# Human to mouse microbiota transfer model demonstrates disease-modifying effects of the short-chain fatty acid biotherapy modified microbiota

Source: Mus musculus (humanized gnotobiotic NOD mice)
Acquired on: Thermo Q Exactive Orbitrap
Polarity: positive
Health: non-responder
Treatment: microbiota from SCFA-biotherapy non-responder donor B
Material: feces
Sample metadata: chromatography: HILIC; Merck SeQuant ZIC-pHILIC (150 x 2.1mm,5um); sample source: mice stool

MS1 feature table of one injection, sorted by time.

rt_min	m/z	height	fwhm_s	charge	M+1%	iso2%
20.49	333.178	2.2e6	18	-	-	-
20.49	149.108	1.5e6	43	-	-	-
20.51	445.242	3.2e6	14	-	-	-
20.51	201.124	2.0e6	35	-	-	-
20.51	421.245	1.6e6	14	-	-	-
20.51	242.150	1.4e6	18	-	-	-
20.51	426.223	1.3e6	28	-	-	-
20.52	356.182	6.0e6	18	-	-	-
20.52	305.150	2.1e6	34	-	-	-
20.52	276.171	1.3e6	33	-	-	-
20.52	399.119	1.2e6	12	-	-	-
20.54	384.213	5.1e6	24	-	-	-
20.54	327.192	3.6e6	15	-	-	-
20.54	340.188	2.7e6	21	-	-	-
20.54	373.174	2.5e6	31	-	-	-
20.54	322.679	2.5e6	13	2	44	-
20.54	296.161	2.1e6	12	1	20	-
20.54	163.108	1.8e6	21	-	-	-
20.54	412.208	1.5e6	38	-	-	-
20.55	217.155	3.0e6	12	-	-	-
20.55	398.229	1.6e6	18	1	32	-
20.55	331.186	1.4e6	17	-	-	-
20.55	344.190	1.4e6	21	-	-	-
20.55	357.250	1.3e6	14	-	-	-
20.57	402.236	2.0e6	21	1	23	-
20.58	153.103	5.6e6	22	1	11	-
20.58	359.163	4.3e6	18	-	-	-
20.58	383.229	3.6e6	13	-	-	-
20.58	437.204	2.4e6	13	1	31	-
20.58	179.129	1.2e6	14	-	-	-
20.60	283.166	3.8e6	35	-	-	-
20.60	451.256	2.4e6	11	1	33	-
20.60	293.161	2.1e6	18	-	-	-
20.60	104.096	1.7e6	12	-	-	-
20.60	104.114	1.6e6	19	-	-	-
20.60	104.099	1.3e6	4	-	-	-
20.60	237.153	1.3e6	14	-	-	-
20.62	218.139	1.2e6	55	-	-	-
20.63	272.173	1.5e6	12	-	-	-
20.63	404.251	1.3e6	15	-	-	-
20.66	377.219	3.9e6	13	1	23	-
20.66	407.229	3.6e6	14	1	26	-
20.66	409.245	1.1e6	21	-	-	-
20.68	148.097	4.8e6	100	-	-	-
20.68	367.234	4.7e6	16	1	25	-
20.68	345.166	4.7e6	26	-	-	-
20.68	302.172	4.3e6	15	-	-	-
20.68	251.139	2.8e6	18	-	-	-
20.68	288.165	1.6e6	8	-	-	-
20.68	316.187	1.3e6	11	-	-	-
20.68	232.097	1.2e6	43	-	-	-
20.69	104.120	1.8e6	13	-	-	-
20.71	413.240	1.1e6	8	-	-	-
20.73	372.213	5.5e6	30	-	-	-
20.76	281.150	2.0e6	19	-	-	-
20.76	195.150	1.4e6	38	-	-	-
20.76	353.171	1.3e6	17	-	-	-
20.77	331.166	5.7e6	25	1	33	-
20.77	258.156	3.3e6	24	-	-	-
20.77	324.192	2.7e6	34	-	-	-
20.77	355.187	2.3e6	26	-	-	-
20.79	401.252	3.2e6	10	-	-	-
20.79	243.170	1.4e6	23	-	-	-
20.80	200.140	4.7e6	22	1	17	-
20.80	326.171	2.3e6	21	1	22	-
20.80	147.113	1.9e6	20	-	-	-
20.80	132.115	1.3e6	14	-	-	-
20.82	316.162	3.9e6	21	-	-	-
20.82	116.107	2.5e6	23	-	-	-
20.82	411.236	2.2e6	14	-	-	-
20.82	381.165	1.5e6	39	1	26	-
20.84	250.156	2.8e6	19	-	-	-
20.84	413.252	2.4e6	14	-	-	-
20.84	249.145	1.8e6	15	-	-	-
20.84	233.150	1.3e6	20	-	-	-
20.85	120.102	1.3e6	22	-	-	-
20.87	371.182	3.5e6	50	-	-	-
20.87	117.102	2.0e6	17	-	-	-
20.87	265.176	1.2e6	22	-	-	-
20.88	165.103	2.5e6	41	-	-	-
20.88	401.241	2.3e6	9	-	-	-
20.88	431.263	2.0e6	8	-	-	-
20.90	270.144	4.4e6	17	1	14	-
20.90	280.166	3.4e6	16	-	-	-
20.90	370.198	2.9e6	27	-	-	-
20.90	265.119	1.4e6	27	-	-	-
20.91	287.670	4.7e6	16	-	-	-
20.91	100.076	1.4e6	19	-	-	-
20.93	123.092	6.1e6	37	-	-	-
20.93	298.189	4.4e6	12	1	12	-
20.93	205.155	3.9e6	16	-	-	-
20.93	352.187	3.7e6	24	1	18	-
20.93	272.197	1.7e6	82	-	-	-
20.93	156.150	1.2e6	26	-	-	-
20.93	363.207	1.1e6	17	-	-	-
20.95	359.182	5.2e6	46	-	-	-
20.95	323.160	5.2e6	15	1	24	-
20.95	123.041	3.5e6	402	-	-	-
20.95	399.175	2.9e6	38	-	-	-
20.95	284.160	2.4e6	22	-	-	-
20.95	344.192	2.3e6	8	-	-	-
20.95	255.656	1.5e6	13	-	-	-
20.95	336.174	1.4e6	15	-	-	-
20.95	272.161	1.3e6	18	-	-	-
20.96	402.222	2.1e6	8	-	-	-
20.96	138.112	1.4e6	11	-	-	-
20.98	464.236	2.9e6	12	1	20	-
20.98	455.244	1.2e6	14	-	-	-
20.99	341.171	5.9e6	20	1	18	-
20.99	362.204	5.7e6	14	-	-	-
20.99	274.213	4.5e6	14	-	-	-
20.99	431.252	2.0e6	7	-	-	-
20.99	327.204	1.7e6	11	-	-	-
20.99	216.135	1.3e6	10	-	-	-
21.01	266.149	3.5e6	11	1	17	-
21.01	224.131	3.3e6	15	2	30	-
21.01	266.124	3.3e6	56	-	-	-
21.01	444.235	2.7e6	13	1	29	-
21.02	527.273	1.6e6	13	1	31	-
21.02	442.219	1.5e6	20	-	-	-
21.02	263.139	1.2e6	18	-	-	-
21.04	384.226	6.0e6	21	1	16	-
21.04	373.197	4.5e6	14	-	-	-
21.04	224.141	4.2e6	12	1	16	-
21.04	429.247	3.6e6	15	1	19	-
21.04	297.145	3.2e6	26	-	-	-
21.04	270.193	2.1e6	58	-	-	-
21.04	258.144	1.8e6	21	-	-	-
21.04	228.171	1.3e6	17	-	-	-
21.04	403.208	1.2e6	24	-	-	-
21.05	254.150	1.5e6	22	-	-	-
21.07	209.129	4.9e6	23	-	-	-
21.07	435.198	1.6e6	16	-	-	-
21.07	211.108	1.3e6	24	-	-	-
21.09	262.156	3.3e6	24	-	-	-
21.09	291.156	1.8e6	23	-	-	-
21.10	286.149	1.9e6	21	-	-	-
21.10	106.086	1.5e6	25	-	-	-
21.12	134.118	1.2e6	20	-	-	-
21.13	409.164	2.9e6	11	1	24	-
21.13	130.087	2.1e6	18	-	-	-
21.13	166.108	1.6e6	38	-	-	-
21.15	244.166	1.7e6	15	-	-	-
21.15	283.129	1.2e6	32	-	-	-
21.16	340.187	5.6e6	14	-	-	-
21.18	254.648	1.3e6	20	-	-	-
21.18	290.208	1.2e6	21	-	-	-
21.19	325.188	2.4e6	19	-	-	-
21.19	338.172	1.1e6	29	-	-	-
21.21	383.194	4.1e6	16	1	27	-
21.21	327.156	3.1e6	41	1	19	-
21.21	92.071	2.1e6	26	-	-	-
21.21	324.157	1.2e6	16	-	-	-
21.23	273.156	1.8e6	19	-	-	-
21.24	425.192	6.3e6	25	1	25	-
21.24	386.192	3.4e6	16	-	-	-
21.24	368.182	2.9e6	15	-	-	-
21.24	136.097	2.9e6	20	-	-	-
21.24	387.176	2.5e6	26	1	20	-
21.24	286.662	1.3e6	27	-	-	-
21.24	387.250	1.1e6	27	-	-	-
21.26	398.192	5.7e6	32	-	-	-
21.26	296.161	2.7e6	20	1	22	-
21.26	317.098	2.0e6	18	-	-	-
21.26	208.119	1.9e6	29	-	-	-
21.26	188.140	1.5e6	19	-	-	-
21.26	230.150	1.4e6	23	-	-	-
21.27	375.176	3.3e6	36	1	19	-
21.27	275.151	1.8e6	19	-	-	-
21.27	480.231	1.5e6	13	-	-	-
21.29	404.203	3.9e6	12	-	-	-
21.29	347.194	3.0e6	21	1	22	-
21.30	163.108	3.1e6	13	-	-	-
21.32	465.209	1.7e6	16	-	-	-
21.32	456.196	1.3e6	10	-	-	-
21.33	437.225	2.2e6	19	-	-	-
21.35	442.200	3.4e6	11	-	-	-
21.35	202.145	1.6e6	23	-	-	-
21.37	416.155	3.8e6	18	-	-	-
21.38	331.150	4.7e6	21	1	21	-
21.40	191.140	1.8e6	10	-	-	-
21.40	256.139	1.6e6	37	-	-	-
21.40	257.162	1.3e6	13	-	-	-
21.41	357.166	2.6e6	23	-	-	-
21.41	341.136	1.3e6	10	-	-	-
21.43	415.172	4.1e6	24	1	12	-
21.43	437.140	3.7e6	15	1	23	-
21.43	236.176	3.5e6	27	1	17	-
21.43	259.141	3.4e6	16	-	-	-
21.43	260.197	2.0e6	15	-	-	-
21.43	405.187	1.8e6	31	-	-	-
21.44	197.129	6.3e6	27	1	16	-
21.44	195.114	3.0e6	30	-	-	-
21.44	327.203	2.5e6	19	1	21	-
21.44	359.162	2.3e6	16	-	-	-
21.44	407.203	2.2e6	15	-	-	-
21.44	237.124	1.7e6	19	-	-	-
21.44	421.182	1.5e6	17	-	-	-
21.44	451.193	1.3e6	19	-	-	-
21.46	116.071	5.5e6	12	-	-	-
